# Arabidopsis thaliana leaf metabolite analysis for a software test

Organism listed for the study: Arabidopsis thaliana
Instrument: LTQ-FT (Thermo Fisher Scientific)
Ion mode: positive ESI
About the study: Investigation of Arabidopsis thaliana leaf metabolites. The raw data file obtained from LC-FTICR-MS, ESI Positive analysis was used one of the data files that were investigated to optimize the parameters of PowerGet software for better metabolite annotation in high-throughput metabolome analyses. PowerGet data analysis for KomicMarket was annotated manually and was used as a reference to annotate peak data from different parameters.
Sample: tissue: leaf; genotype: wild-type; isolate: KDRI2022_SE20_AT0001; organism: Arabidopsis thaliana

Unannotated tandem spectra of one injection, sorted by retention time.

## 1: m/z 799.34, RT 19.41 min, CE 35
-----
315.12 (100)
601.05 (6)
619.08 (68)
637.08 (2)
-----

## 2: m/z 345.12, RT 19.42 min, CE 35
-----
259.15 (5)
271.01 (4)
283.11 (2)
301.08 (100)
-----

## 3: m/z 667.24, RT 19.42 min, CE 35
-----
301.03 (11)
309.29 (11)
337.35 (24)
387.06 (10)
443.28 (12)
504.99 (20)
546.11 (20)
547.39 (10)
561.17 (11)
579.08 (52)
593.32 (10)
597.36 (21)
610.60 (12)
613.31 (11)
623.09 (56)
624.28 (12)
631.41 (12)
634.92 (14)
637.52 (8)
648.51 (11)
649.12 (100)
652.07 (13)
-----

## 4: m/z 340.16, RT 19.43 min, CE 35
-----
105.15 (5)
127.19 (5)
230.39 (7)
231.08 (31)
248.78 (17)
287.07 (21)
303.90 (5)
304.81 (100)
-----

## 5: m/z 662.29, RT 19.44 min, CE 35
-----
210.90 (19)
230.02 (32)
325.42 (19)
339.20 (23)
341.97 (18)
346.18 (16)
378.51 (26)
429.88 (13)
442.38 (32)
445.98 (16)
474.34 (23)
500.26 (89)
546.74 (21)
547.66 (11)
560.40 (16)
589.32 (31)
600.56 (38)
618.28 (100)
622.28 (28)
633.10 (16)
644.12 (98)
645.25 (30)
-----

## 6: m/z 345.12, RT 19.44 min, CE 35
-----
259.19 (5)
271.19 (4)
283.16 (2)
301.10 (100)
-----

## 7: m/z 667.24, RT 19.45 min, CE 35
-----
285.09 (29)
319.38 (42)
361.22 (39)
419.08 (16)
455.21 (17)
477.30 (12)
506.50 (18)
526.37 (14)
539.17 (20)
570.74 (13)
579.06 (90)
607.62 (15)
616.91 (16)
619.03 (14)
621.31 (32)
622.39 (21)
623.54 (45)
631.12 (38)
639.16 (66)
648.14 (17)
649.33 (100)
652.07 (21)
-----

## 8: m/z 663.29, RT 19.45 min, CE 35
-----
262.46 (11)
383.27 (12)
427.10 (8)
451.07 (12)
464.36 (6)
483.46 (11)
501.28 (19)
517.22 (14)
522.19 (8)
528.64 (9)
544.55 (7)
560.02 (13)
567.31 (7)
571.03 (7)
574.98 (8)
576.99 (14)
581.18 (7)
601.21 (13)
602.32 (10)
619.06 (100)
627.32 (7)
645.13 (50)
-----

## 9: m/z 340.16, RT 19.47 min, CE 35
-----
105.22 (4)
127.22 (5)
230.50 (8)
231.17 (30)
248.41 (5)
249.04 (12)
286.98 (22)
303.94 (10)
304.82 (100)
-----

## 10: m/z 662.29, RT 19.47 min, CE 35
-----
274.09 (14)
307.12 (12)
339.12 (11)
355.47 (17)
363.14 (16)
449.33 (11)
451.40 (14)
460.28 (14)
482.20 (13)
490.52 (13)
500.22 (38)
501.23 (16)
533.25 (13)
548.87 (10)
558.83 (23)
572.10 (10)
604.86 (20)
609.02 (13)
617.86 (93)
630.10 (18)
644.11 (100)
645.13 (31)
-----

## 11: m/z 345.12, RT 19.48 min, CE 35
-----
259.18 (6)
271.02 (3)
301.12 (100)
-----

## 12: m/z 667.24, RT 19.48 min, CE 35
-----
297.36 (15)
315.92 (12)
335.46 (15)
343.26 (11)
345.32 (15)
361.28 (21)
431.07 (13)
471.33 (27)
484.54 (12)
496.28 (16)
509.28 (15)
546.12 (13)
553.45 (20)
564.13 (14)
569.51 (11)
579.08 (93)
607.17 (10)
610.38 (14)
622.26 (13)
648.18 (12)
649.23 (100)
655.15 (8)
-----

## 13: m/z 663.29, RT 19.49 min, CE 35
-----
345.33 (8)
347.82 (6)
397.25 (10)
401.32 (6)
415.19 (14)
459.36 (7)
462.25 (8)
487.21 (9)
499.09 (6)
501.04 (35)
502.11 (6)
577.07 (28)
593.57 (6)
601.44 (6)
606.36 (6)
617.01 (13)
619.09 (100)
619.77 (14)
631.24 (14)
631.92 (12)
645.39 (51)
646.85 (8)
-----

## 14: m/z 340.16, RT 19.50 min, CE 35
-----
105.23 (4)
127.20 (4)
230.95 (36)
248.29 (3)
249.04 (14)
287.08 (22)
304.02 (8)
304.81 (100)
-----

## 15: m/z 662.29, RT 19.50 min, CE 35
-----
389.05 (37)
414.06 (22)
481.95 (28)
495.11 (22)
500.20 (53)
501.24 (53)
506.10 (38)
528.11 (33)
546.36 (39)
557.04 (36)
562.46 (23)
576.58 (31)
579.68 (41)
580.88 (53)
596.20 (21)
602.83 (20)
604.24 (23)
611.80 (27)
618.06 (100)
618.68 (63)
644.21 (95)
645.15 (64)
-----

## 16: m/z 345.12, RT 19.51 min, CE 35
-----
259.13 (6)
271.14 (4)
301.08 (100)
-----

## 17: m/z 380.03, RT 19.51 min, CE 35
-----
311.94 (100)
-----

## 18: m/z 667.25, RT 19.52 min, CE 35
-----
209.13 (27)
301.29 (22)
360.77 (27)
427.06 (37)
445.28 (32)
475.23 (35)
483.77 (30)
538.37 (22)
541.28 (21)
546.41 (27)
569.27 (30)
577.46 (23)
579.18 (100)
610.35 (61)
611.05 (21)
622.58 (62)
623.22 (59)
631.40 (21)
645.41 (23)
648.76 (55)
649.43 (67)
657.71 (39)
-----

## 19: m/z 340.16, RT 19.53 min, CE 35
-----
105.21 (6)
127.16 (6)
230.93 (48)
248.35 (7)
249.08 (21)
286.46 (3)
287.08 (26)
304.32 (38)
305.03 (100)
-----

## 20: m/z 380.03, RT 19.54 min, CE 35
-----
311.88 (100)
-----

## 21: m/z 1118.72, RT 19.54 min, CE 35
-----
386.14 (42)
430.33 (16)
545.48 (45)
556.03 (16)
569.30 (16)
704.60 (30)
877.17 (22)
882.12 (17)
883.11 (83)
912.26 (16)
938.37 (29)
944.26 (30)
956.71 (28)
957.88 (27)
988.07 (17)
1029.00 (33)
1045.69 (100)
1061.49 (71)
1074.36 (86)
1082.57 (19)
1097.76 (32)
1100.56 (47)
-----

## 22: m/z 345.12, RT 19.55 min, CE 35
-----
227.16 (4)
241.16 (2)
259.18 (8)
271.06 (6)
283.21 (2)
301.10 (100)
326.70 (3)
-----

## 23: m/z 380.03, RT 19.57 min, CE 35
-----
311.92 (100)
-----

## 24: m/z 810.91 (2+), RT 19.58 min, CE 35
-----
456.24 (2)
538.14 (3)
665.79 (11)
666.51 (4)
680.00 (58)
680.96 (3)
722.61 (15)
727.61 (6)
736.53 (100)
737.42 (9)
788.07 (19)
789.03 (2)
792.63 (3)
793.30 (8)
794.92 (2)
994.50 (4)
1065.47 (7)
1066.50 (3)
1164.46 (18)
1165.69 (9)
1221.53 (6)
1222.60 (5)
-----

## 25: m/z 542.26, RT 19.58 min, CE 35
-----
327.30 (10)
335.06 (6)
346.48 (8)
352.10 (8)
369.11 (18)
380.09 (6)
395.14 (96)
413.12 (54)
436.84 (7)
443.22 (8)
445.59 (6)
454.72 (10)
469.96 (10)
475.97 (9)
482.97 (10)
497.90 (26)
498.66 (6)
505.25 (16)
507.29 (6)
519.46 (14)
524.10 (100)
525.44 (6)
-----

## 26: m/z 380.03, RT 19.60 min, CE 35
-----
309.97 (3)
311.16 (14)
311.98 (100)
-----

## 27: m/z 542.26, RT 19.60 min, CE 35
-----
190.38 (5)
242.16 (7)
276.23 (5)
323.95 (7)
340.16 (4)
356.90 (4)
380.91 (4)
395.10 (72)
410.63 (5)
412.15 (6)
413.18 (33)
426.08 (4)
455.99 (6)
464.32 (5)
483.08 (8)
493.40 (5)
495.77 (6)
498.12 (19)
511.41 (8)
514.35 (7)
524.16 (100)
533.26 (5)
-----

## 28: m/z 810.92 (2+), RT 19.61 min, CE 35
-----
665.97 (15)
671.05 (2)
680.05 (49)
722.56 (11)
727.48 (3)
728.40 (3)
736.53 (100)
737.38 (11)
788.01 (23)
788.91 (3)
793.17 (10)
793.94 (3)
801.56 (4)
994.39 (4)
995.43 (3)
1065.40 (6)
1066.40 (4)
1164.51 (16)
1165.55 (7)
1221.57 (6)
1222.58 (5)
-----

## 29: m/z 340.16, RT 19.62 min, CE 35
-----
105.14 (6)
127.09 (6)
183.04 (2)
230.58 (11)
231.19 (37)
248.36 (7)
249.10 (16)
286.46 (3)
287.13 (22)
294.08 (5)
296.14 (2)
299.06 (2)
304.13 (37)
304.99 (100)
321.62 (3)
322.28 (5)
323.13 (2)
330.70 (3)
-----

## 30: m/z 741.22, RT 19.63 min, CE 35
-----
287.01 (25)
328.99 (14)
353.16 (8)
379.18 (3)
397.11 (22)
415.05 (17)
426.87 (3)
433.12 (100)
456.96 (8)
475.01 (6)
480.99 (3)
525.15 (15)
543.04 (11)
561.15 (10)
576.98 (6)
579.00 (38)
594.99 (84)
619.28 (3)
636.66 (4)
696.41 (3)
722.12 (10)
723.10 (13)
-----

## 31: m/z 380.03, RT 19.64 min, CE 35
-----
311.91 (100)
-----

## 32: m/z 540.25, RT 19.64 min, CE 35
-----
201.16 (11)
211.42 (16)
219.19 (17)
300.31 (10)
329.99 (19)
369.81 (12)
379.20 (22)
400.05 (18)
403.39 (12)
410.30 (19)
426.52 (10)
438.00 (13)
482.25 (37)
483.39 (14)
494.09 (27)
496.27 (37)
508.30 (21)
510.21 (35)
516.65 (15)
522.00 (100)
523.34 (30)
524.72 (26)
-----

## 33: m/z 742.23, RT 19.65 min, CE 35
-----
287.09 (10)
330.13 (12)
379.11 (9)
397.22 (13)
398.20 (17)
416.02 (8)
433.11 (48)
434.15 (100)
458.30 (13)
526.15 (24)
544.13 (20)
549.28 (8)
561.21 (13)
562.06 (12)
579.22 (17)
580.25 (35)
595.16 (25)
596.16 (73)
655.36 (14)
693.08 (11)
697.92 (9)
724.10 (22)
-----

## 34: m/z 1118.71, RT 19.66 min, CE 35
-----
509.63 (36)
627.86 (23)
717.14 (68)
733.34 (33)
738.89 (36)
749.42 (20)
782.10 (46)
806.20 (28)
865.76 (97)
938.14 (59)
940.66 (22)
944.33 (64)
951.68 (60)
956.66 (100)
957.56 (54)
972.45 (31)
1056.06 (27)
1074.45 (49)
1077.14 (50)
1086.38 (24)
1087.06 (78)
1100.34 (81)
-----

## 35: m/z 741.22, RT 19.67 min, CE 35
-----
287.02 (24)
299.11 (2)
329.13 (9)
353.29 (3)
379.19 (4)
397.16 (21)
415.07 (19)
433.03 (100)
439.12 (3)
457.00 (7)
475.15 (3)
478.25 (2)
525.13 (12)
542.90 (8)
561.07 (9)
577.06 (4)
578.43 (7)
579.09 (24)
595.01 (65)
637.10 (4)
722.45 (7)
723.25 (7)
-----

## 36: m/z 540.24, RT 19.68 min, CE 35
-----
206.11 (21)
219.12 (64)
275.40 (16)
294.32 (34)
315.48 (20)
329.11 (18)
348.34 (23)
372.93 (24)
377.26 (22)
378.12 (49)
379.29 (56)
385.91 (15)
411.26 (95)
477.09 (19)
482.37 (100)
483.02 (30)
484.63 (61)
492.02 (17)
496.28 (30)
503.59 (22)
513.13 (15)
522.20 (68)
-----

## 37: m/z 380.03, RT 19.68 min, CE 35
-----
311.93 (100)
-----

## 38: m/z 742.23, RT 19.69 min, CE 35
-----
287.28 (24)
330.13 (18)
397.13 (19)
398.08 (29)
416.13 (15)
433.02 (56)
434.12 (100)
457.03 (16)
524.98 (18)
526.09 (21)
543.17 (18)
544.12 (14)
578.58 (16)
579.36 (38)
580.17 (68)
594.98 (37)
595.99 (100)
596.60 (14)
706.14 (15)
720.35 (13)
723.47 (16)
724.34 (34)
-----

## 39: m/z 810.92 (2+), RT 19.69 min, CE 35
-----
308.19 (3)
439.16 (3)
538.20 (2)
665.97 (13)
680.02 (49)
680.90 (5)
722.52 (10)
727.50 (5)
736.59 (100)
788.03 (15)
793.20 (8)
794.04 (3)
801.59 (3)
994.36 (4)
1065.39 (5)
1066.42 (3)
1164.50 (15)
1165.50 (8)
1221.57 (6)
1222.59 (3)
-----

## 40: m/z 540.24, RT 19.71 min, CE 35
-----
219.16 (100)
275.25 (36)
292.31 (44)
305.18 (44)
339.26 (85)
367.15 (34)
370.15 (90)
377.23 (36)
378.23 (58)
404.73 (32)
409.48 (62)
411.09 (36)
452.07 (43)
464.78 (38)
472.15 (40)
481.79 (50)
492.24 (35)
496.29 (79)
516.13 (43)
519.24 (93)
522.35 (82)
523.35 (38)
-----

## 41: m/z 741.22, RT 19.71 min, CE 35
-----
287.11 (21)
329.16 (9)
353.09 (11)
379.14 (3)
397.02 (18)
415.04 (20)
433.05 (100)
439.21 (6)
457.02 (5)
525.08 (12)
528.30 (7)
543.14 (14)
561.14 (10)
577.06 (8)
578.61 (18)
579.23 (50)
595.05 (89)
637.20 (3)
693.07 (6)
697.37 (6)
722.37 (8)
723.04 (20)
-----

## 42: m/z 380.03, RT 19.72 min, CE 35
-----
311.92 (100)
-----

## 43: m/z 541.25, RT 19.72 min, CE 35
-----
253.46 (7)
329.30 (7)
361.24 (19)
375.42 (9)
379.28 (46)
381.95 (15)
393.03 (18)
394.42 (9)
395.31 (9)
399.36 (7)
412.13 (11)
429.10 (10)
448.85 (12)
453.18 (8)
455.03 (20)
481.32 (7)
483.26 (12)
495.36 (19)
496.93 (14)
503.67 (7)
523.22 (100)
531.74 (26)
-----

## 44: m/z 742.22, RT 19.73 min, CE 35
-----
287.13 (16)
415.07 (15)
416.07 (20)
433.23 (45)
434.02 (90)
459.33 (15)
525.42 (12)
526.24 (24)
529.26 (17)
544.04 (18)
562.20 (14)
579.18 (100)
580.19 (100)
595.35 (35)
596.12 (62)
693.37 (51)
694.40 (13)
698.31 (26)
712.28 (12)
723.77 (65)
724.52 (22)
727.45 (12)
-----

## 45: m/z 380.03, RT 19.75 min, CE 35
-----
310.08 (3)
311.15 (14)
311.91 (100)
-----

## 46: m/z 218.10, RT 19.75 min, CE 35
-----
172.12 (55)
199.96 (100)
-----

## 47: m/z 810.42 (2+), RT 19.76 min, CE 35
-----
308.28 (2)
665.76 (9)
666.51 (7)
679.79 (37)
680.40 (26)
722.28 (9)
722.99 (7)
727.56 (5)
736.52 (100)
737.36 (6)
787.80 (12)
788.46 (10)
793.08 (8)
794.01 (3)
801.44 (4)
994.43 (3)
1065.46 (8)
1066.41 (3)
1164.48 (17)
1165.52 (9)
1221.50 (8)
1222.52 (3)
-----

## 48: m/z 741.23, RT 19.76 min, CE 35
-----
287.23 (8)
309.02 (3)
382.76 (4)
397.25 (5)
414.99 (9)
421.23 (4)
432.94 (24)
438.03 (3)
515.02 (6)
525.07 (5)
529.32 (3)
544.20 (7)
545.23 (4)
561.29 (3)
579.10 (100)
580.16 (6)
594.91 (20)
693.26 (10)
697.23 (5)
711.23 (5)
722.51 (5)
723.24 (12)
-----

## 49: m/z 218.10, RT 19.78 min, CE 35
-----
172.11 (54)
199.96 (100)
-----

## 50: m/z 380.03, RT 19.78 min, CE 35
-----
311.83 (100)
-----

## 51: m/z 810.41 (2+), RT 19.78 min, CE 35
-----
308.34 (3)
666.01 (18)
666.96 (2)
679.73 (29)
680.52 (24)
722.29 (6)
723.06 (8)
727.61 (5)
736.52 (100)
737.36 (9)
787.95 (17)
789.01 (2)
793.25 (7)
801.36 (3)
994.29 (4)
1065.47 (9)
1066.57 (3)
1164.53 (15)
1165.52 (11)
1221.57 (8)
1222.49 (4)
-----

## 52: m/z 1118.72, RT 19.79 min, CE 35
-----
414.43 (35)
482.23 (34)
490.39 (30)
636.13 (56)
730.71 (64)
780.71 (47)
784.11 (28)
797.15 (43)
819.58 (16)
852.01 (13)
923.09 (43)
938.28 (13)
957.29 (46)
974.19 (85)
1029.62 (26)
1071.20 (35)
1100.54 (100)
-----

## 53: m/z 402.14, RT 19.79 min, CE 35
-----
189.17 (32)
231.31 (18)
241.51 (27)
261.31 (16)
288.62 (22)
304.05 (25)
312.40 (46)
323.16 (31)
330.35 (15)
334.75 (19)
356.22 (33)
357.16 (51)
358.23 (56)
366.49 (19)
367.10 (47)
369.73 (41)
370.47 (20)
378.05 (75)
383.58 (66)
384.38 (58)
385.24 (100)
393.30 (33)
-----

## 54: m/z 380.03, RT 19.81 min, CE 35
-----
311.92 (100)
-----

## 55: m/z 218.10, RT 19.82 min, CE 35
-----
172.13 (52)
199.94 (100)
-----

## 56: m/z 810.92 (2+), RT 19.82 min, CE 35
-----
308.07 (2)
666.14 (13)
671.22 (3)
680.01 (51)
680.94 (5)
722.58 (20)
727.86 (6)
736.54 (100)
737.45 (5)
788.06 (16)
793.22 (6)
794.02 (3)
802.02 (3)
994.43 (4)
995.36 (3)
1065.42 (9)
1066.52 (4)
1164.45 (18)
1165.54 (9)
1166.52 (3)
1221.51 (8)
1222.59 (4)
-----

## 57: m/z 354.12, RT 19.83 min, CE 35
-----
130.28 (4)
207.12 (100)
225.03 (8)
248.88 (6)
249.94 (8)
335.98 (2)
-----

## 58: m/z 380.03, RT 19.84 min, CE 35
-----
310.05 (5)
311.09 (20)
311.92 (100)
-----

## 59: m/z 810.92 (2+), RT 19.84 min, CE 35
-----
308.22 (3)
456.21 (2)
666.04 (15)
680.00 (53)
680.92 (5)
722.53 (15)
723.50 (2)
727.46 (3)
728.10 (4)
736.54 (100)
737.38 (8)
788.05 (20)
793.11 (11)
793.89 (2)
801.66 (5)
994.34 (3)
1065.43 (6)
1066.50 (4)
1164.54 (18)
1165.50 (11)
1221.42 (7)
1222.58 (3)
-----

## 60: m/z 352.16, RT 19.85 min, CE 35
-----
105.25 (9)
230.33 (2)
231.06 (10)
248.83 (100)
284.03 (11)
299.15 (3)
317.02 (2)
-----

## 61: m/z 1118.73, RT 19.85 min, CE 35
-----
423.25 (10)
561.89 (12)
605.80 (26)
616.34 (10)
644.31 (13)
708.46 (14)
822.36 (10)
901.22 (22)
915.50 (49)
940.19 (35)
965.33 (29)
974.34 (100)
984.51 (10)
998.15 (10)
1001.14 (11)
1021.69 (47)
1048.05 (22)
1073.62 (17)
1074.56 (10)
1090.09 (14)
1095.83 (19)
1100.11 (54)
-----

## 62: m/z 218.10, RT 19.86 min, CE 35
-----
172.15 (55)
199.95 (100)
-----

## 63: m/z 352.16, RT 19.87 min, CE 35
-----
105.20 (10)
230.44 (3)
231.08 (11)
248.25 (14)
249.02 (100)
284.10 (14)
299.02 (3)
317.01 (2)
-----
